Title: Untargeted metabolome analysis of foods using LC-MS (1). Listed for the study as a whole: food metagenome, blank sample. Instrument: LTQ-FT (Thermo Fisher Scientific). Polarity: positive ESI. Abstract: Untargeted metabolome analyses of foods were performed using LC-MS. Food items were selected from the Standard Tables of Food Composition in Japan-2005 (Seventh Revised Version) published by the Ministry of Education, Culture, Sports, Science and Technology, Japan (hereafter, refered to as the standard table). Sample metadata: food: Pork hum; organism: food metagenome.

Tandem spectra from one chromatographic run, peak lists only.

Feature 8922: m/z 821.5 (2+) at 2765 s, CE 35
[322.2,6%]
[435.4,6%]
[548.7,3%]
[624.3,10%]
[635.6,3%]
[654.1,17%]
[662.5,8%]
[682.4,4%]
[689.6,4%]
[725.1,22%]
[728.4,3%]
[730.4,40%]
[736.5,100%]
[737.4,8%]
[738.9,98%]
[739.6,14%]
[740.4,4%]
[744.8,3%]
[756.0,4%]
[778.0,3%]
[798.6,7%]
[803.7,5%]
[856.7,5%]
[905.7,11%]
[932.1,4%]
[980.7,10%]
[997.5,5%]
[1018.6,11%]
[1122.8,6%]
[1174.3,3%]
[1190.6,10%]
[1207.5,7%]
[1303.6,5%]
[1320.6,21%]
[1427.8,7%]
[1428.8,3%]

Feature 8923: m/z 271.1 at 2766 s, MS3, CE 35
[120.6,3%]
[145.1,16%]
[147.2,3%]
[148.9,30%]
[152.9,85%]
[159.0,20%]
[173.1,2%]
[185.0,2%]
[187.1,8%]
[197.1,7%]
[215.1,100%]
[217.3,3%]
[225.1,23%]
[227.3,8%]
[243.1,92%]
[253.1,53%]
[271.1,21%]

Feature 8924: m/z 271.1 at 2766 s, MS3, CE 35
[133.1,4%]
[144.9,23%]
[146.0,4%]
[149.0,25%]
[150.1,4%]
[153.0,100%]
[154.1,11%]
[159.1,27%]
[187.1,12%]
[196.9,6%]
[201.0,3%]
[203.0,4%]
[215.1,74%]
[216.1,19%]
[225.0,10%]
[226.1,2%]
[227.2,5%]
[243.1,94%]
[244.2,17%]
[253.0,52%]
[254.1,9%]
[271.1,17%]

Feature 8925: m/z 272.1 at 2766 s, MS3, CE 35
[122.1,3%]
[144.9,5%]
[146.0,5%]
[149.0,14%]
[150.0,8%]
[153.0,40%]
[154.0,39%]
[159.0,5%]
[160.1,13%]
[165.0,4%]
[166.0,2%]
[187.9,6%]
[215.2,22%]
[216.2,100%]
[226.1,13%]
[228.1,3%]
[243.1,11%]
[244.2,59%]
[253.0,4%]
[254.1,42%]
[272.1,6%]

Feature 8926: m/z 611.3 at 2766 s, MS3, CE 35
[177.0,10%]
[187.9,11%]
[239.2,13%]
[241.3,11%]
[243.3,10%]
[250.0,22%]
[254.3,10%]
[272.2,17%]
[287.1,11%]
[294.3,23%]
[316.0,9%]
[327.2,21%]
[331.3,8%]
[338.2,13%]
[367.5,10%]
[371.0,12%]
[375.3,8%]
[404.3,21%]
[415.2,21%]
[417.2,25%]
[419.2,24%]
[426.4,15%]
[445.6,12%]
[448.2,18%]
[459.3,10%]
[460.3,10%]
[470.3,34%]
[492.3,19%]
[507.5,10%]
[514.3,30%]
[536.3,54%]
[545.4,9%]
[551.3,8%]
[567.2,53%]
[588.8,10%]
[589.4,100%]

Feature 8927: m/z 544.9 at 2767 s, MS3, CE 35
[207.2,45%]
[227.6,100%]
[339.7,21%]
[382.4,51%]
[522.9,45%]

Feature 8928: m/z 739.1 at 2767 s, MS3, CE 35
[226.0,5%]
[357.5,7%]
[440.3,7%]
[454.4,6%]
[468.4,9%]
[470.8,8%]
[485.6,6%]
[569.0,10%]
[602.6,5%]
[608.0,7%]
[612.0,8%]
[616.1,7%]
[624.5,19%]
[626.1,27%]
[632.9,12%]
[645.0,15%]
[654.2,64%]
[657.1,23%]
[665.6,21%]
[667.7,7%]
[668.6,5%]
[672.3,7%]
[674.5,57%]
[675.7,14%]
[682.3,88%]
[685.0,5%]
[703.5,9%]
[710.2,6%]
[713.0,14%]
[716.7,24%]
[720.3,24%]
[721.8,100%]
[722.7,10%]
[725.2,86%]
[727.2,8%]
[730.7,6%]

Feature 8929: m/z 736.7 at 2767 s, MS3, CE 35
[219.2,2%]
[263.2,6%]
[270.4,5%]
[322.0,8%]
[435.6,7%]
[503.1,4%]
[539.6,15%]
[548.5,5%]
[549.4,7%]
[567.5,16%]
[593.4,5%]
[597.3,4%]
[606.4,9%]
[611.5,3%]
[626.5,7%]
[635.5,3%]
[645.3,28%]
[646.0,3%]
[647.4,6%]
[654.0,38%]
[654.7,36%]
[655.9,4%]
[662.5,17%]
[665.5,4%]
[666.4,2%]
[679.0,5%]
[680.1,20%]
[705.9,10%]
[719.3,100%]
[720.4,4%]
[727.9,19%]
[728.8,2%]

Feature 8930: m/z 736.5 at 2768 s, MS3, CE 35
[305.3,74%]
[319.2,19%]
[331.7,13%]
[355.2,22%]
[450.8,74%]
[454.2,100%]
[539.7,18%]
[567.8,77%]
[580.4,33%]
[645.3,92%]

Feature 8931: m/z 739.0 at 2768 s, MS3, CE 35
[355.3,20%]
[510.4,17%]
[531.8,21%]
[608.8,4%]
[626.5,3%]
[650.4,17%]
[654.1,100%]
[667.1,9%]
[668.8,16%]
[674.0,24%]
[682.5,47%]
[689.1,43%]
[702.5,30%]
[721.4,44%]
[723.6,12%]
[725.2,34%]

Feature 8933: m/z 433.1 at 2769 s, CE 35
[271.1,100%]

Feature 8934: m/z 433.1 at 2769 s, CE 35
[271.1,100%]
[272.1,20%]

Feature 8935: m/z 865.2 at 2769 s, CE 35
[379.4,26%]
[410.1,14%]
[413.1,14%]
[519.1,9%]
[580.5,7%]
[594.4,34%]
[619.8,18%]
[642.0,18%]
[667.4,36%]
[697.6,48%]
[700.5,37%]
[724.0,14%]
[726.7,15%]
[727.4,10%]
[730.6,8%]
[731.6,10%]
[740.9,28%]
[751.8,44%]
[752.5,8%]
[759.5,55%]
[761.6,8%]
[769.7,15%]
[789.1,49%]
[790.9,42%]
[805.4,35%]
[807.9,13%]
[819.7,36%]
[829.6,10%]
[830.4,23%]
[834.7,42%]
[836.7,100%]
[837.7,37%]
[843.5,12%]
[846.9,25%]
[847.9,23%]
[853.9,21%]

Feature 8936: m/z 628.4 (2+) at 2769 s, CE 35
[567.1,3%]
[575.8,2%]
[589.1,3%]
[598.0,3%]
[611.3,100%]

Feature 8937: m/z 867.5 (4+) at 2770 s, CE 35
[640.5,22%]
[719.1,6%]
[787.7,13%]
[830.0,72%]
[834.5,36%]
[850.2,17%]
[893.9,13%]
[937.8,10%]
[942.9,100%]
[1003.3,11%]
[1073.5,10%]
[1098.9,6%]
[1265.7,6%]
[1288.9,7%]
[1842.7,10%]
[1860.0,13%]
[1935.9,93%]
[1949.3,9%]
[1952.1,20%]
[1958.5,16%]
[1960.8,11%]
[1961.7,35%]
[1963.6,6%]
[1964.8,15%]
[1967.5,44%]
[1968.6,48%]
[1969.5,15%]
[1970.1,20%]
[1973.1,9%]
[1976.6,9%]
[1979.0,22%]
[1989.4,27%]
[1995.7,8%]
[1997.4,12%]
[1998.3,49%]
[1999.8,24%]

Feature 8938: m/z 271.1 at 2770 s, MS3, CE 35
[132.9,5%]
[145.0,15%]
[148.9,26%]
[152.9,98%]
[159.0,20%]
[169.0,2%]
[173.1,4%]
[187.0,14%]
[197.2,3%]
[203.1,3%]
[215.0,100%]
[225.1,14%]
[227.0,2%]
[243.0,96%]
[253.1,49%]
[271.2,26%]

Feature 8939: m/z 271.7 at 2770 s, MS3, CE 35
[133.1,3%]
[145.0,20%]
[149.0,24%]
[152.9,89%]
[159.0,10%]
[164.9,3%]
[187.0,13%]
[197.1,9%]
[203.2,3%]
[211.0,2%]
[215.1,100%]
[225.1,17%]
[243.2,89%]
[253.1,44%]

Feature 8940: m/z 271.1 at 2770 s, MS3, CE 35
[144.9,25%]
[146.0,2%]
[148.9,25%]
[150.0,3%]
[152.9,99%]
[154.0,13%]
[159.0,20%]
[160.1,4%]
[173.2,4%]
[187.1,8%]
[197.1,11%]
[198.1,2%]
[201.0,3%]
[215.1,100%]
[216.1,19%]
[225.1,13%]
[226.1,6%]
[227.0,4%]
[229.2,7%]
[243.1,74%]
[244.1,22%]
[253.1,38%]
[254.1,10%]
[271.1,12%]

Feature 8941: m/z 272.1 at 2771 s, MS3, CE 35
[116.1,2%]
[133.2,3%]
[145.1,3%]
[146.0,9%]
[149.0,11%]
[150.0,11%]
[152.9,55%]
[154.1,49%]
[159.3,6%]
[160.1,9%]
[186.9,3%]
[188.0,6%]
[198.0,7%]
[202.0,2%]
[215.0,7%]
[216.1,84%]
[225.6,4%]
[226.3,9%]
[227.1,6%]
[228.0,3%]
[244.2,100%]
[254.1,61%]
[272.1,32%]

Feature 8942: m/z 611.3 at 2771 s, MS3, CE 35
[239.3,15%]
[243.3,9%]
[263.2,9%]
[267.1,12%]
[272.0,16%]
[283.2,34%]
[294.1,13%]
[306.2,9%]
[316.4,7%]
[327.2,46%]
[329.3,17%]
[331.4,8%]
[357.3,17%]
[360.3,12%]
[367.4,9%]
[373.0,13%]
[375.3,8%]
[396.9,8%]
[404.3,26%]
[415.3,18%]
[448.3,14%]
[457.3,8%]
[459.2,18%]
[461.3,10%]
[489.3,8%]
[492.4,38%]
[499.6,12%]
[514.3,21%]
[536.0,28%]
[543.6,8%]
[545.3,7%]
[551.3,17%]
[558.4,36%]
[567.4,100%]
[587.2,10%]
[589.3,46%]

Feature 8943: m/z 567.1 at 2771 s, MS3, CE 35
[287.5,67%]
[322.4,22%]
[478.9,100%]
[500.9,81%]
[517.6,38%]

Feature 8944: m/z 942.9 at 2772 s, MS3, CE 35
[265.5,3%]
[348.0,7%]
[377.3,5%]
[673.2,15%]
[698.5,3%]
[791.8,27%]
[830.6,20%]
[840.1,14%]
[872.8,27%]
[873.8,6%]
[884.6,67%]
[887.0,3%]
[893.9,100%]
[894.8,2%]
[905.6,4%]

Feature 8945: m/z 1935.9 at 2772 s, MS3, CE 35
[1024.1,6%]
[1069.3,7%]
[1558.9,6%]
[1784.4,6%]
[1852.5,7%]
[1858.6,7%]
[1863.3,6%]
[1868.3,6%]
[1871.6,5%]
[1879.3,63%]
[1880.9,8%]
[1883.3,9%]
[1887.0,27%]
[1891.7,4%]
[1902.5,100%]
[1906.2,12%]
[1915.2,22%]
[1919.0,13%]
[1920.7,17%]
[1921.5,7%]
[1923.1,15%]
[1924.7,26%]
[1926.6,4%]
[1928.6,6%]
[1930.1,7%]
[1931.1,59%]

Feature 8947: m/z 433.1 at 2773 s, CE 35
[271.1,100%]
[272.1,85%]

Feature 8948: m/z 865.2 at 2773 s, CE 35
[360.4,27%]
[391.5,26%]
[405.4,10%]
[411.2,10%]
[508.2,55%]
[539.5,37%]
[548.4,20%]
[555.2,21%]
[602.3,10%]
[619.9,52%]
[624.4,12%]
[628.1,10%]
[642.8,46%]
[654.5,17%]
[673.4,10%]
[676.5,36%]
[699.5,33%]
[714.5,18%]
[715.5,32%]
[717.0,20%]
[720.6,48%]
[721.5,51%]
[723.1,35%]
[726.3,32%]
[735.1,15%]
[750.5,12%]
[765.3,27%]
[770.7,54%]
[789.5,24%]
[798.5,51%]
[812.7,11%]
[814.9,83%]
[836.6,29%]
[844.9,78%]
[846.5,44%]
[851.0,100%]

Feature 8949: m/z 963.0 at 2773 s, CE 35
[353.2,2%]
[369.3,3%]
[390.4,3%]
[395.3,4%]
[397.3,12%]
[414.4,2%]
[468.4,5%]
[478.3,17%]
[479.3,3%]
[496.3,41%]
[497.4,7%]
[666.4,3%]
[703.1,2%]
[715.2,100%]
[716.0,3%]
[764.5,8%]
[814.1,3%]
[846.1,3%]
[846.7,6%]
[890.4,2%]
[895.8,2%]
[950.7,4%]
[951.7,3%]

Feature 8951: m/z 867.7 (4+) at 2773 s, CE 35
[640.5,16%]
[718.9,13%]
[788.3,6%]
[805.6,7%]
[809.7,10%]
[823.0,6%]
[830.1,100%]
[831.4,5%]
[834.6,55%]
[849.9,5%]
[850.7,7%]
[894.1,19%]
[943.0,89%]
[1073.7,6%]
[1079.4,5%]
[1869.2,8%]
[1913.2,6%]
[1914.8,4%]
[1920.2,10%]
[1932.3,7%]
[1934.1,56%]
[1942.0,7%]
[1947.8,8%]
[1949.6,6%]
[1951.4,6%]
[1962.5,17%]
[1978.1,25%]
[1979.0,5%]
[1980.2,15%]
[1982.6,8%]
[1985.3,8%]
[1986.7,27%]
[1991.6,7%]
[1995.6,9%]
[1998.2,12%]
[1999.3,9%]

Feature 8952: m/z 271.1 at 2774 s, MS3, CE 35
[133.1,2%]
[145.0,15%]
[149.0,22%]
[152.9,83%]
[154.0,5%]
[159.0,16%]
[165.0,3%]
[173.2,3%]
[187.1,10%]
[197.0,7%]
[215.0,100%]
[216.2,6%]
[225.1,8%]
[227.1,5%]
[243.1,85%]
[244.2,10%]
[253.1,43%]
[254.1,4%]
[271.1,10%]

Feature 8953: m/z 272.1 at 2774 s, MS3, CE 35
[91.1,4%]
[110.9,5%]
[145.0,6%]
[146.0,10%]
[149.0,7%]
[149.9,17%]
[153.0,50%]
[154.0,44%]
[159.0,22%]
[160.0,11%]
[184.0,7%]
[186.0,3%]
[187.0,7%]
[188.1,4%]
[198.2,4%]
[215.0,20%]
[216.1,52%]
[226.2,6%]
[230.0,4%]
[243.9,100%]
[254.2,57%]
[272.2,6%]

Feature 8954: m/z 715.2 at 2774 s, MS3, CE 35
[245.1,8%]
[314.3,5%]
[315.2,4%]
[342.1,24%]
[375.1,13%]
[390.4,5%]
[425.2,23%]
[436.9,10%]
[445.6,42%]
[452.6,5%]
[453.6,9%]
[455.3,19%]
[468.4,15%]
[472.6,18%]
[478.9,39%]
[503.4,30%]
[521.3,33%]
[522.4,18%]
[566.4,26%]
[583.5,89%]
[584.5,17%]
[587.3,12%]
[602.3,12%]
[620.5,45%]
[633.0,6%]
[633.7,49%]
[641.9,22%]
[666.4,100%]
[667.1,21%]
[705.8,82%]
[706.5,17%]

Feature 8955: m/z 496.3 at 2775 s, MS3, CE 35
[196.9,3%]
[298.3,9%]
[352.1,6%]
[367.3,4%]
[369.4,2%]
[376.1,3%]
[379.2,4%]
[395.1,6%]
[397.3,5%]
[435.4,2%]
[452.4,5%]
[468.0,8%]
[468.6,2%]
[478.4,100%]

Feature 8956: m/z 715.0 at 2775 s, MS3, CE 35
[214.1,30%]
[286.7,5%]
[305.9,15%]
[342.4,31%]
[358.2,15%]
[445.8,51%]
[453.0,11%]
[521.3,24%]
[538.0,13%]
[565.5,5%]
[583.5,76%]
[613.0,11%]
[648.5,16%]
[666.5,18%]
[671.5,30%]
[705.9,100%]

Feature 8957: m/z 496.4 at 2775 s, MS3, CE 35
[234.1,19%]
[236.2,4%]
[268.5,6%]
[296.0,6%]
[298.3,5%]
[300.1,8%]
[351.3,5%]
[362.3,4%]
[381.0,14%]
[395.5,13%]
[397.6,9%]
[433.4,3%]
[452.3,8%]
[468.0,16%]
[468.6,19%]
[478.3,100%]

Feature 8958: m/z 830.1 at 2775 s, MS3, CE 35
[232.4,3%]
[308.1,11%]
[323.1,13%]
[391.9,28%]
[463.2,22%]
[491.4,100%]
[492.3,66%]
[639.4,24%]
[720.2,37%]
[732.7,23%]
[779.6,10%]
[788.6,13%]
[789.6,15%]
[790.2,27%]
[805.3,68%]
[806.3,24%]
[808.0,25%]

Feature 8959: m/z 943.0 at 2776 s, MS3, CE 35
[409.7,7%]
[673.6,8%]
[716.5,4%]
[748.3,2%]
[765.4,5%]
[785.5,5%]
[791.7,4%]
[840.6,14%]
[844.7,15%]
[846.4,4%]
[848.1,14%]
[850.5,35%]
[873.2,25%]
[877.6,9%]
[888.0,38%]
[894.2,100%]
[895.0,12%]
[905.4,4%]
[928.0,10%]

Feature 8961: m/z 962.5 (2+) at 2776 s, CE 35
[397.4,2%]
[468.3,4%]
[478.3,8%]
[496.3,19%]
[497.4,4%]
[715.2,49%]
[764.5,6%]
[846.6,5%]
[1043.5,3%]
[1079.0,3%]
[1331.7,4%]
[1428.7,100%]
[1429.8,60%]
[1527.7,6%]
[1528.8,6%]
[1626.8,2%]
[1628.0,2%]
[1876.9,4%]
[1882.9,2%]
[1886.0,2%]
[1888.2,3%]
[1902.3,5%]
[1907.6,2%]
[1923.9,5%]

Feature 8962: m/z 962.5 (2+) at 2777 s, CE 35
[397.3,4%]
[468.4,3%]
[478.4,6%]
[496.3,13%]
[714.9,22%]
[715.6,3%]
[764.5,3%]
[769.8,3%]
[813.9,4%]
[846.5,4%]
[928.3,3%]
[950.4,4%]
[1078.7,3%]
[1087.7,3%]
[1234.7,2%]
[1428.7,100%]
[1429.6,11%]
[1527.8,6%]
[1867.5,3%]
[1874.3,8%]
[1880.7,3%]
[1899.7,7%]
[1906.0,4%]
[1918.0,7%]
[1924.6,4%]

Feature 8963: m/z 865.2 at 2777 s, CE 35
[241.4,18%]
[298.4,15%]
[397.3,11%]
[431.4,34%]
[445.2,48%]
[454.4,11%]
[474.5,20%]
[479.0,13%]
[497.3,21%]
[542.1,17%]
[548.5,39%]
[549.5,35%]
[609.3,10%]
[614.5,26%]
[617.4,12%]
[624.6,22%]
[626.6,9%]
[642.5,21%]
[652.1,39%]
[661.6,28%]
[695.5,69%]
[696.5,14%]
[724.3,16%]
[741.6,50%]
[748.1,25%]
[753.8,32%]
[777.6,100%]
[789.7,33%]
[806.9,72%]
[818.9,15%]
[820.7,18%]
[821.4,21%]
[825.9,69%]
[830.2,10%]
[836.6,50%]
[847.5,53%]

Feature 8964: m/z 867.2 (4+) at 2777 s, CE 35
[942.9,5%]
[1139.4,2%]
[1826.6,4%]
[1828.1,3%]
[1876.2,4%]
[1878.5,3%]
[1912.4,12%]
[1930.4,11%]
[1934.2,28%]
[1935.5,12%]
[1936.9,4%]
[1939.6,3%]
[1941.5,3%]
[1946.4,3%]
[1949.8,4%]
[1955.0,19%]
[1957.2,19%]
[1959.1,4%]
[1962.4,3%]
[1964.0,8%]
[1965.3,2%]
[1970.4,9%]
[1986.5,4%]
[1987.2,5%]
[1990.8,3%]
[1991.9,6%]
[1993.9,7%]
[1997.1,5%]
[1999.3,100%]

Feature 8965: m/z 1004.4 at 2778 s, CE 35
[464.2,5%]
[532.1,18%]
[533.5,38%]
[594.2,5%]
[643.7,7%]
[663.8,40%]
[726.6,32%]
[729.6,11%]
[743.1,17%]
[744.6,31%]
[757.5,15%]
[774.1,9%]
[800.1,5%]
[809.0,56%]
[810.9,36%]
[816.7,40%]
[831.2,42%]
[853.1,35%]
[854.6,30%]
[873.8,7%]
[891.6,85%]
[894.7,61%]
[914.5,16%]
[925.3,35%]
[941.6,37%]
[952.4,23%]
[968.8,24%]
[977.4,64%]
[985.5,44%]
[986.4,16%]
[988.2,100%]
